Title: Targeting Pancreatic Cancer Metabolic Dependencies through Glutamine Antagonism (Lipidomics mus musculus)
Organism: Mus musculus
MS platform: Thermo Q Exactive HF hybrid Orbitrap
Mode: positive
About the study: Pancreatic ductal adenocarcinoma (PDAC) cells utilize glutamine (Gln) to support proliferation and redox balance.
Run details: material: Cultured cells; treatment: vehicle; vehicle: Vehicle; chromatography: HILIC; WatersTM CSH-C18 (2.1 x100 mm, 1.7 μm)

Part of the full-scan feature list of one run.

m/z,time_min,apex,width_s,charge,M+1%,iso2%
742.575,12.89,2.1e5,9,1,45,14
824.580,12.89,1.6e4,8,1,39,-
816.590,12.91,8.5e4,16,1,49,19
718.538,12.94,7.8e4,14,1,49,11
774.565,12.94,4.3e4,9,1,49,-
838.572,12.94,1.4e4,14,1,58,60
796.546,12.94,1.4e4,9,-,-,-
738.541,12.96,4.0e4,8,1,43,-
723.494,12.96,3.1e4,14,1,42,-
603.535,12.96,2.4e4,14,-,-,-
820.584,12.96,1.6e4,8,1,72,-
617.550,12.96,1.5e4,6,-,-,-
762.505,12.98,1.4e5,8,1,43,10
784.487,12.98,6.5e4,8,1,40,12
770.570,12.98,6.2e4,9,1,50,18
869.464,12.98,2.1e4,8,1,65,-
745.476,12.98,1.8e4,14,1,37,-
894.607,12.98,1.6e4,9,1,57,-
748.576,13.00,3.9e4,13,1,20,-
674.512,13.00,1.9e4,9,1,41,-
794.507,13.00,1.6e4,8,1,39,-
750.543,13.02,1.3e5,10,1,45,-
730.575,13.02,1.2e5,18,1,46,14
712.525,13.02,9.9e4,9,1,48,11
891.545,13.02,4.9e4,14,1,46,17
818.627,13.02,4.3e4,10,1,55,-
772.525,13.02,2.9e4,10,1,58,-
864.526,13.02,1.6e4,13,-,-,-
717.590,13.04,1.4e5,8,1,50,12
739.572,13.04,4.4e4,8,1,37,-
932.622,13.04,3.5e4,8,1,59,-
766.575,13.04,3.2e4,9,1,64,-
558.485,13.04,3.2e4,9,-,-,-
536.504,13.04,2.3e4,9,-,-,-
937.577,13.04,2.2e4,6,1,75,-
361.234,13.04,2.2e4,49,-,-,-
518.493,13.04,1.5e4,9,-,-,-
842.626,13.06,9.4e4,6,1,50,19
864.609,13.06,2.4e4,6,1,72,-
594.557,13.06,2.0e4,8,-,-,-
655.566,13.06,1.7e4,9,-,-,-
806.567,13.09,2.1e5,14,1,44,10
768.590,13.09,2.0e5,8,1,48,12
760.486,13.09,1.1e5,8,1,50,-
845.464,13.09,4.2e4,9,1,38,-
810.601,13.09,3.7e4,6,1,66,-
575.503,13.09,3.5e4,6,1,35,-
790.572,13.09,2.6e4,8,-,-,-
1053.494,13.09,1.6e4,6,-,-,-
731.606,13.09,1.6e4,14,-,-,-
700.528,13.09,1.4e4,17,-,-,-
814.572,13.11,2.3e5,6,1,57,14
933.544,13.11,1.9e5,8,1,54,14
1018.521,13.11,6.1e4,6,1,39,-
927.527,13.11,3.1e4,6,1,60,-
899.549,13.11,3.0e4,6,-,-,-
1031.511,13.11,2.5e4,4,-,-,-
850.643,13.11,2.5e4,5,-,-,-
736.528,13.11,1.5e4,13,-,-,-
836.472,13.11,1.5e4,6,-,-,-
830.546,13.11,1.4e4,8,-,-,-
742.536,13.13,8.5e4,6,1,44,-
754.536,13.13,4.3e4,10,1,42,-
796.585,13.15,1.0e5,10,1,51,13
827.513,13.15,3.2e4,6,1,28,-
662.512,13.15,1.5e4,9,-,-,-
868.642,13.17,5.6e4,8,1,65,-
698.512,13.17,1.7e4,5,-,-,-
868.460,13.17,1.6e4,9,-,-,-
930.450,13.17,1.5e4,10,-,-,-
886.488,13.17,1.4e4,9,-,-,-
810.502,13.19,1.6e5,8,1,48,13
792.611,13.19,8.6e4,6,1,59,-
895.480,13.19,5.6e4,7,1,46,-
830.567,13.19,4.4e4,8,1,55,-
814.593,13.19,2.3e4,5,-,-,-
908.469,13.19,1.9e4,7,-,-,-
815.539,13.19,1.5e4,7,-,-,-
802.557,13.19,1.4e4,13,-,-,-
834.600,13.22,6.2e4,11,1,65,-
512.504,13.22,5.4e4,5,1,33,-
534.486,13.22,4.4e4,5,-,-,-
355.149,13.22,2.1e4,39,-,-,-
712.489,13.22,1.9e4,5,-,-,-
570.557,13.22,1.9e4,5,-,-,-
856.584,13.22,1.9e4,16,-,-,-
840.587,13.24,1.7e5,7,1,49,10
712.528,13.24,5.7e4,7,1,52,-
862.556,13.24,5.3e4,5,-,-,-
925.565,13.24,2.8e4,5,1,38,-
884.538,13.24,2.5e4,5,-,-,-
894.607,13.24,2.0e4,5,-,-,-
792.554,13.26,1.0e5,9,1,45,-
823.518,13.26,4.8e4,5,-,-,-
840.571,13.26,4.5e4,7,-,-,-
814.536,13.26,2.9e4,9,-,-,-
791.568,13.28,9.9e4,7,-,-,-
833.553,13.28,8.4e4,6,1,33,-
857.599,13.28,6.5e4,6,-,-,-
774.611,13.28,5.2e4,6,-,-,-
404.236,13.28,5.1e4,73,-,-,-
814.559,13.28,4.9e4,6,-,-,-
876.659,13.28,3.4e4,5,1,32,-
895.544,13.28,2.6e4,6,-,-,-
512.415,13.28,2.4e4,11,-,-,-
772.072,13.28,1.8e4,6,-,-,-
918.531,13.28,1.7e4,6,-,-,-
782.558,13.28,1.5e4,14,-,-,-
750.612,13.30,1.8e5,7,1,42,-
792.491,13.30,1.4e5,7,1,48,-
704.559,13.30,1.1e5,6,1,41,-
799.517,13.30,7.8e4,7,-,-,-
730.515,13.30,7.2e4,6,-,-,-
824.626,13.30,5.8e4,6,-,-,-
790.572,13.30,4.1e4,9,-,-,-
763.603,13.30,2.9e4,6,-,-,-
468.389,13.30,2.5e4,32,-,-,-
877.469,13.30,2.4e4,6,-,-,-
816.622,13.30,2.0e4,7,-,-,-
399.250,13.30,1.8e4,27,-,-,-
783.023,13.30,1.6e4,8,-,-,-
504.353,13.30,1.6e4,45,-,-,-
806.566,13.33,2.2e5,9,1,60,-
461.285,13.33,5.7e4,108,-,-,-
842.637,13.33,5.4e4,7,1,47,-
891.544,13.33,4.7e4,9,-,-,-
780.590,13.33,3.1e4,7,-,-,-
796.544,13.33,2.9e4,9,-,-,-
819.630,13.33,2.1e4,10,-,-,-
822.540,13.33,2.1e4,7,-,-,-
395.311,13.33,1.6e4,15,-,-,-
804.622,13.35,1.2e5,6,1,40,-
853.528,13.35,8.6e4,8,1,44,-
461.358,13.35,7.6e4,54,-,-,-
425.287,13.35,5.2e4,82,-,-,-
438.379,13.35,2.8e4,44,-,-,-
414.231,13.35,1.6e4,18,-,-,-
356.335,13.35,1.6e4,47,-,-,-
864.525,13.35,1.4e4,8,-,-,-
994.521,13.38,9.2e4,5,-,-,-
736.585,13.38,8.8e4,5,-,-,-
903.527,13.38,6.0e4,5,1,56,-
850.643,13.38,4.1e4,5,-,-,-
482.405,13.38,2.5e4,62,-,-,-
860.615,13.38,2.2e4,7,-,-,-
1007.512,13.38,1.8e4,5,-,-,-
502.374,13.38,1.4e4,27,-,-,-
730.574,13.40,1.2e5,7,1,41,-
814.572,13.40,1.2e5,9,1,60,-
698.511,13.40,9.0e4,7,1,40,-
764.557,13.40,9.0e4,8,-,-,-
632.569,13.40,2.1e4,5,-,-,-
788.616,13.42,3.6e4,7,-,-,-
875.600,13.42,2.6e4,12,-,-,-
556.530,13.42,2.3e4,16,-,-,-
759.487,13.42,1.4e4,16,-,-,-
796.525,13.44,1.7e5,6,1,46,27
796.586,13.44,1.3e5,5,1,47,-
818.507,13.44,6.9e4,6,1,64,-
917.560,13.44,3.2e4,8,-,-,-
353.266,13.44,2.9e4,31,-,-,-
596.572,13.44,2.6e4,5,-,-,-
920.621,13.44,2.5e4,5,-,-,-
883.492,13.44,2.4e4,5,-,-,-
590.426,13.44,1.3e4,27,-,-,-
724.569,13.47,2.3e5,7,1,45,-
832.582,13.47,1.6e5,8,1,48,-
756.590,13.47,8.1e4,11,1,48,-
879.544,13.47,6.8e4,5,1,50,-
546.485,13.47,5.6e4,5,-,-,-
764.520,13.47,5.5e4,8,-,-,-
538.519,13.47,5.0e4,11,-,-,-
910.510,13.47,2.1e4,7,-,-,-
490.410,13.47,2.0e4,38,-,-,-
418.310,13.47,1.8e4,30,-,-,-
702.588,13.49,2.3e5,6,1,44,-
825.533,13.49,2.2e5,10,1,39,9
756.530,13.49,1.9e5,8,1,43,-
818.605,13.49,1.8e5,8,1,46,-
780.610,13.49,9.0e4,7,-,-,-
506.493,13.49,8.1e4,6,-,-,-
741.058,13.49,6.8e4,6,-,-,-
582.556,13.49,6.0e4,6,-,-,-
822.559,13.49,5.3e4,14,1,76,-
1458.123,13.49,5.0e4,9,-,-,-
524.503,13.49,4.8e4,5,-,-,-
868.653,13.49,4.6e4,7,-,-,-
718.919,13.49,3.5e4,10,-,-,-
817.545,13.49,3.0e4,9,-,-,-
840.587,13.49,2.8e4,7,-,-,-
380.279,13.49,2.1e4,24,-,-,-
403.232,13.51,2.1e5,664,-,-,-
830.638,13.51,1.7e5,6,1,58,-
1508.126,13.51,1.5e5,6,-,-,-
822.600,13.51,1.1e5,6,1,51,-
1580.111,13.51,8.7e4,5,-,-,-
787.539,13.51,7.7e4,4,-,-,-
774.612,13.51,7.4e4,4,1,34,-
828.507,13.51,7.4e4,6,-,-,-
435.368,13.51,5.2e4,51,1,22,-
